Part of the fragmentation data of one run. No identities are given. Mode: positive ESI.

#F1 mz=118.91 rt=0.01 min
57.74[457]
58.81[273]
71.80[999]
72.82[71]

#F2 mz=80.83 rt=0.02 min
60.84[289]
69.76[999]
78.86[491]

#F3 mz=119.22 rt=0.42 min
57.79[761]
58.80[999]
59.74[71]
71.92[502]
72.93[195]
73.73[56]
100.01[60]
100.96[36]
101.92[78]

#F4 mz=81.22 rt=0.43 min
60.73[221]
69.75[999]
78.71[426]

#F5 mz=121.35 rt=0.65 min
72.93[173]
80.96[37]
92.81[999]
93.86[479]
100.90[170]
101.90[135]
102.89[304]
103.94[212]
105.04[91]
106.05[45]
107.96[60]
108.73[34]
109.74[407]
110.43[40]
112.32[217]
118.85[54]

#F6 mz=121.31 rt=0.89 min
57.89[86]
58.86[211]
72.90[37]
73.90[228]
74.82[578]
78.89[69]
88.82[39]
92.85[520]
93.90[223]
100.18[75]
101.85[753]
102.84[999]
103.87[129]
104.98[99]
108.69[147]
109.32[111]
109.85[53]
112.34[107]
118.18[47]
118.71[33]

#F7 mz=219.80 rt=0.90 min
89.91[960]
101.75[74]
116.94[658]
118.09[239]
119.17[166]
122.25[76]
129.84[294]
132.94[546]
134.88[80]
147.86[106]
156.18[80]
159.09[78]
160.91[79]
173.01[191]
174.01[115]
175.97[967]
177.01[98]
200.99[999]
202.02[503]
202.91[92]
210.19[279]
211.23[74]

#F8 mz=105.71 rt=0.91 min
57.87[71]
58.88[100]
59.83[898]
60.81[44]
75.41[33]
84.22[173]
84.88[95]
86.72[999]
87.88[439]
92.81[179]
93.38[321]
94.23[210]
96.13[32]
96.87[36]
102.04[30]
103.35[76]

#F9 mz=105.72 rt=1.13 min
57.89[31]
58.82[50]
59.77[999]
60.90[54]
84.64[62]
86.77[563]
87.74[505]
91.81[64]
93.26[88]
94.19[102]
96.88[59]

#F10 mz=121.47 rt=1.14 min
72.83[145]
73.90[45]
74.94[68]
78.96[151]
80.75[74]
92.83[999]
93.98[401]
97.82[43]
98.86[36]
102.93[310]
103.90[210]
104.90[203]
106.13[81]
107.30[38]
107.95[37]
109.31[114]
109.83[151]
110.45[53]
111.83[90]
112.39[269]
118.01[41]
118.81[42]

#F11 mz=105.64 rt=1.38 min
57.87[42]
58.89[46]
59.87[494]
60.96[78]
72.41[36]
83.83[72]
86.81[999]
87.92[240]
91.82[113]
93.19[361]
94.18[185]
102.85[57]
103.42[162]

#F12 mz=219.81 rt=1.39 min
89.86[700]
110.15[76]
116.81[577]
118.04[107]
118.89[387]
129.90[128]
132.64[438]
148.06[100]
158.97[72]
161.15[91]
162.07[76]
173.14[106]
174.65[165]
176.06[999]
177.03[83]
192.06[179]
198.69[66]
200.98[814]
202.11[470]
202.76[211]
206.65[140]
210.06[99]

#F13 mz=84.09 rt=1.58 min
54.81[58]
55.87[92]
56.87[69]
62.72[108]
63.32[85]
71.98[999]
72.84[103]
74.80[309]
75.36[99]
80.85[214]
83.96[95]

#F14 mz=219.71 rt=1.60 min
89.82[740]
101.74[83]
116.82[796]
118.08[120]
118.98[225]
121.04[77]
129.86[91]
132.84[286]
150.96[104]
158.77[75]
161.06[138]
173.09[107]
174.87[83]
175.95[999]
176.68[102]
188.82[99]
190.98[78]
193.22[71]
200.32[108]
201.04[737]
202.03[522]
209.78[74]

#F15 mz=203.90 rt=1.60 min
69.90[107]
73.74[815]
89.89[205]
97.96[77]
99.92[221]
113.04[174]
125.99[134]
129.13[116]
142.94[870]
143.89[93]
144.63[91]
156.94[101]
158.37[74]
161.41[90]
175.02[95]
176.17[118]
182.07[158]
182.96[81]
184.89[999]
185.98[847]
186.94[107]
188.68[82]

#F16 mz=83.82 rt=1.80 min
54.79[999]
55.82[91]
62.78[168]
63.41[90]
71.65[813]
72.28[651]
72.89[41]
74.84[634]
75.44[38]
80.03[67]
80.64[279]
81.34[177]
83.86[358]

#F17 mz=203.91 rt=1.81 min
73.80[775]
74.85[59]
112.83[131]
126.11[60]
135.06[60]
136.07[52]
142.87[767]
144.01[92]
144.96[56]
157.06[77]
158.03[94]
161.10[51]
172.86[56]
173.47[55]
174.96[80]
180.01[49]
182.52[112]
183.08[103]
184.94[999]
186.02[463]
186.98[195]
194.42[95]

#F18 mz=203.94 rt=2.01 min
69.84[103]
73.80[510]
84.92[46]
89.75[73]
98.13[46]
99.83[130]
112.72[79]
119.91[66]
124.99[47]
125.86[73]
134.84[48]
143.00[490]
143.96[110]
156.96[84]
161.95[69]
167.98[53]
175.07[74]
184.94[999]
185.94[342]
186.97[98]
195.00[103]
195.64[58]

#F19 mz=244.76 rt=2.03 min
117.85[37]
119.90[181]
128.95[64]
131.99[38]
146.91[332]
155.83[39]
168.97[36]
170.89[56]
175.97[59]
181.01[229]
184.98[52]
200.00[77]
209.04[55]
214.16[37]
216.96[240]
226.03[720]
227.00[999]
228.03[112]
235.12[38]

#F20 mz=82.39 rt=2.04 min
60.74[281]
61.30[41]
69.76[999]
70.32[197]
78.70[490]
79.31[90]

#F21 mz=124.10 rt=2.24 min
56.90[180]
66.93[130]
73.90[103]
79.84[116]
80.81[999]
81.74[309]
82.85[215]
94.79[647]
95.99[96]
96.85[149]
100.98[129]
104.82[97]
105.84[236]
106.96[465]
109.30[110]
111.41[257]
112.10[88]
112.87[190]
113.82[359]
114.34[393]
114.86[128]
121.85[112]

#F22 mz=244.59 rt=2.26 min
119.89[180]
128.91[68]
131.98[37]
146.98[364]
155.95[67]
170.84[93]
176.02[41]
180.98[353]
184.98[60]
198.00[37]
199.02[35]
200.00[66]
209.12[32]
217.07[393]
226.02[452]
227.00[999]
227.98[130]
234.90[46]
235.97[36]

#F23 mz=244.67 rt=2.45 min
117.95[33]
119.92[199]
128.96[47]
132.00[33]
146.98[314]
155.91[50]
170.87[75]
175.91[68]
181.05[337]
184.91[48]
198.12[37]
199.01[31]
199.97[132]
208.97[42]
214.19[44]
217.01[380]
226.07[684]
226.99[999]
228.04[146]
234.91[35]
235.83[30]

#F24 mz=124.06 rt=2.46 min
56.91[146]
66.89[92]
71.86[66]
78.88[70]
79.89[102]
80.82[911]
81.75[485]
82.81[263]
94.89[845]
95.90[223]
96.86[76]
99.82[121]
102.83[198]
103.42[80]
104.89[376]
105.82[353]
106.86[999]
111.25[632]
111.88[561]
112.43[136]
114.12[965]
124.00[157]

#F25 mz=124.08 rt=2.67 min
56.72[147]
66.84[63]
78.98[49]
79.94[44]
80.80[781]
81.75[350]
82.68[150]
94.80[712]
95.89[122]
99.87[76]
100.98[126]
102.98[66]
104.85[248]
105.80[333]
106.87[999]
109.41[40]
111.30[330]
111.83[276]
112.64[227]
113.90[377]
114.47[122]
115.01[55]

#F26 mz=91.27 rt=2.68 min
56.86[129]
59.73[45]
61.68[97]
71.41[124]
71.91[888]
72.87[932]
78.73[578]
80.22[112]
82.00[72]
87.77[999]
88.78[481]

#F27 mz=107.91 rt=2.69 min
59.84[262]
60.73[324]
78.81[999]
80.00[128]
80.82[38]
86.92[30]
88.89[359]
90.84[350]
91.97[43]
92.81[403]
95.22[159]
95.92[72]

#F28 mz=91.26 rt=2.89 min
58.91[44]
60.78[95]
61.78[122]
62.94[397]
69.86[158]
71.90[953]
72.94[683]
73.99[213]
78.81[999]
81.84[380]
87.88[505]
91.33[112]

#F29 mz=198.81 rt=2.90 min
137.95[38]
144.90[31]
154.03[656]
155.04[70]
162.85[274]
179.93[999]
180.97[202]

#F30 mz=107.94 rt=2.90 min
59.83[390]
60.77[617]
64.77[39]
78.88[999]
79.92[140]
86.42[38]
88.81[385]
89.78[47]
90.85[249]
92.97[739]
95.34[99]
96.97[38]
104.67[32]

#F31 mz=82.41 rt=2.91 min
60.83[165]
69.88[999]
78.77[240]

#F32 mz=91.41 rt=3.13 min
60.83[120]
61.40[67]
62.74[328]
64.99[109]
71.44[275]
72.85[739]
73.95[89]
80.35[999]
81.86[62]
88.00[160]
89.38[118]

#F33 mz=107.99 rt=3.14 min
59.88[112]
60.86[281]
78.82[999]
79.95[52]
81.04[118]
83.90[39]
85.98[36]
88.85[79]
90.96[473]
92.82[397]
95.17[127]
95.79[117]
96.54[32]
98.93[38]
102.45[81]
104.95[104]

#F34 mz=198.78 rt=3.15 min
154.04[371]
154.99[33]
162.89[199]
179.94[999]
180.94[125]

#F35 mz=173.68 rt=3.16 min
69.89[104]
84.88[57]
112.99[100]
114.00[124]
116.00[90]
116.91[89]
127.00[369]
127.87[250]
128.93[150]
129.90[184]
130.89[999]
131.85[452]
137.06[62]
137.94[67]
143.96[60]
144.96[329]
145.89[124]
149.74[61]
155.04[547]
156.04[312]
160.72[89]
164.10[88]

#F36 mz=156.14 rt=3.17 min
56.77[155]
83.78[131]
84.85[252]
92.84[200]
94.92[155]
96.05[211]
98.96[399]
100.06[252]
108.79[652]
109.66[253]
110.28[285]
111.00[292]
113.02[314]
113.92[202]
114.96[127]
120.93[351]
126.97[826]
127.93[999]
132.01[310]
136.61[219]
137.98[963]
140.05[130]

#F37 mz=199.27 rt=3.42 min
96.97[33]
110.89[180]
116.05[47]
124.88[45]
139.04[36]
153.00[54]
154.14[85]
162.96[215]
163.95[82]
170.05[80]
171.02[99]
179.90[372]
180.96[999]
182.01[63]

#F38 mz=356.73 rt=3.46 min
176.04[69]
237.22[59]
288.09[30]
288.89[200]
337.28[228]
338.28[999]
339.36[445]

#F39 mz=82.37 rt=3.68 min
54.86[40]
60.79[302]
69.76[999]
78.70[535]

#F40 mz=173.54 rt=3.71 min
69.79[163]
98.89[65]
104.96[60]
112.87[123]
114.00[184]
115.97[278]
116.99[233]
119.04[70]
126.90[999]
127.93[391]
129.95[219]
130.97[894]
131.85[202]
143.97[155]
144.95[298]
146.01[72]
152.23[106]
154.90[617]
155.93[478]
160.90[296]
164.12[215]
165.04[95]

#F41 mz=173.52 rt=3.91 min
69.84[222]
85.90[55]
94.96[62]
104.97[70]
112.93[104]
113.96[89]
115.98[159]
116.98[182]
126.89[999]
127.86[308]
129.02[78]
129.99[217]
130.94[608]
131.86[68]
144.00[120]
145.01[252]
146.14[90]
154.92[399]
155.96[295]
160.99[64]
163.81[125]
164.80[62]

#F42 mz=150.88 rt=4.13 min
103.84[296]
109.80[120]
127.81[39]
131.92[83]
132.83[999]
133.84[47]
139.40[40]

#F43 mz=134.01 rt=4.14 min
56.77[34]
60.72[236]
74.76[121]
84.77[309]
86.78[999]
87.78[35]
88.84[57]
104.82[704]
114.76[44]

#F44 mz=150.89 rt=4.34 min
103.86[310]
109.88[125]
127.83[46]
131.89[80]
132.89[999]
133.82[49]
139.11[51]

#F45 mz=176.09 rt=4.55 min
59.80[257]
111.86[36]
115.90[208]
128.92[74]
129.94[179]
139.95[49]
156.99[999]
157.95[523]
158.95[625]

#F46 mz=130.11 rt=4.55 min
59.80[263]
69.85[999]
70.79[106]
83.92[486]
87.90[125]
102.07[65]
110.88[426]
111.82[283]
112.85[45]

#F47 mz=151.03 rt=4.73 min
103.88[313]
109.81[132]
127.77[41]
129.88[31]
131.93[99]
132.84[999]
133.85[61]
139.19[81]

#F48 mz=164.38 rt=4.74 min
60.04[54]
94.94[50]
103.85[51]
106.89[90]
117.97[70]
118.91[254]
119.94[215]
120.94[245]
121.88[287]
122.89[222]
132.79[53]
136.02[102]
137.04[80]
140.73[93]
142.78[253]
143.43[96]
144.87[101]
145.95[566]
146.90[999]
151.73[188]
152.26[137]
154.74[51]

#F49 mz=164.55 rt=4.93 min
94.94[63]
107.02[30]
107.94[36]
117.97[58]
118.85[210]
119.83[174]
120.90[389]
121.92[296]
122.86[174]
132.77[50]
135.86[70]
136.99[57]
142.89[939]
143.46[210]
144.03[68]
145.89[572]
146.91[999]
151.80[574]
152.79[76]
154.37[32]
154.89[33]

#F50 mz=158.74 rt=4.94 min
69.82[88]
73.89[149]
90.78[48]
98.80[129]
99.90[56]
111.92[519]
112.91[851]
113.87[999]
114.90[156]
116.86[141]
131.84[55]
140.88[82]

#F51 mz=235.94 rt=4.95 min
69.82[59]
109.90[380]
117.95[999]
118.90[53]
131.94[66]
137.88[128]
148.87[161]
161.97[530]
163.01[44]
165.93[914]
166.94[84]
189.95[177]
191.00[83]
192.02[76]
207.05[588]
208.05[59]
217.04[249]
218.04[61]

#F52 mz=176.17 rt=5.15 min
59.80[265]
115.95[195]
128.93[64]
129.99[183]
139.93[55]
156.96[999]
157.95[508]
158.93[664]

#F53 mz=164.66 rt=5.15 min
118.99[192]
119.88[184]
120.90[220]
121.95[168]
122.84[153]
132.82[41]
135.90[78]
136.95[45]
140.64[42]
143.11[151]
145.86[338]
146.92[999]
151.72[99]
152.47[55]

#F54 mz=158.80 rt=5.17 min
69.79[72]
73.87[124]
90.80[39]
98.80[114]
99.83[75]
111.90[493]
112.88[941]
113.85[999]
114.90[178]
115.93[39]
116.92[158]
131.81[78]
140.92[123]

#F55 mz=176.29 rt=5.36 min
59.84[274]
115.93[220]
128.94[63]
129.90[196]
139.92[57]
156.97[999]
157.97[561]
158.91[739]
166.38[31]

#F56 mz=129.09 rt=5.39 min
68.91[109]
69.89[999]
84.04[48]
87.95[37]
100.89[228]
111.10[80]

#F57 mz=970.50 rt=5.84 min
773.68[106]
780.09[195]
857.78[132]
868.00[165]
886.64[236]
889.78[130]
901.86[108]
923.72[181]
924.64[147]
925.19[368]
928.21[174]
933.59[102]
934.86[113]
935.96[166]
937.18[311]
940.31[105]
945.86[111]
947.47[567]
950.72[999]
951.66[786]
952.53[483]
953.14[166]

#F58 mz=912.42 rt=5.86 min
758.38[121]
800.26[232]
826.86[187]
827.87[212]
828.97[381]
837.31[106]
838.08[204]
842.77[126]
844.02[171]
844.77[100]
864.47[362]
864.99[182]
865.77[249]
866.90[156]
868.28[196]
876.00[156]
881.96[101]
888.33[222]
893.17[231]
894.07[999]
894.92[471]
895.70[324]

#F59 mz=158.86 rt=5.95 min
73.88[122]
98.76[53]
111.90[293]
112.91[144]
113.88[999]
114.89[90]
131.83[60]
140.92[46]

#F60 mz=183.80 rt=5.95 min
104.92[37]
124.95[31]
136.94[160]
137.97[52]
138.97[39]
141.84[388]
142.93[43]
155.07[71]
159.79[77]
164.94[274]
165.90[999]
166.92[83]
173.96[48]
174.49[137]

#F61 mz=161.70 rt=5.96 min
59.86[171]
83.92[62]
89.80[759]
101.89[62]
102.85[198]
114.95[231]
115.99[80]
128.85[54]
129.96[125]
132.10[41]
132.84[815]
133.97[46]
142.92[999]
143.94[555]

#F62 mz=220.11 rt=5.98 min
149.00[124]
149.82[36]
151.08[114]
177.02[999]
178.03[174]
192.14[126]

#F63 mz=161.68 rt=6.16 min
59.85[307]
83.86[103]
89.84[686]
101.91[59]
102.78[209]
114.87[189]
116.03[70]
125.99[37]
128.91[31]
129.98[147]
132.03[36]
132.86[810]
133.99[37]
142.91[999]
143.91[581]
144.88[31]

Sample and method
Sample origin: Streptomyces coelicolor
Mass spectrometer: LTQ FT
Preparation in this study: nanoDESI-MS directly from colonies on agar; polar and non-polar extraction solvents; LTQ FT instrument.
Material: colony on agar
Treatment: HYM signaling metabolite
Strain: M145
Project: Streptomyces coelicolor vs. bacterial signaling molecules
Repository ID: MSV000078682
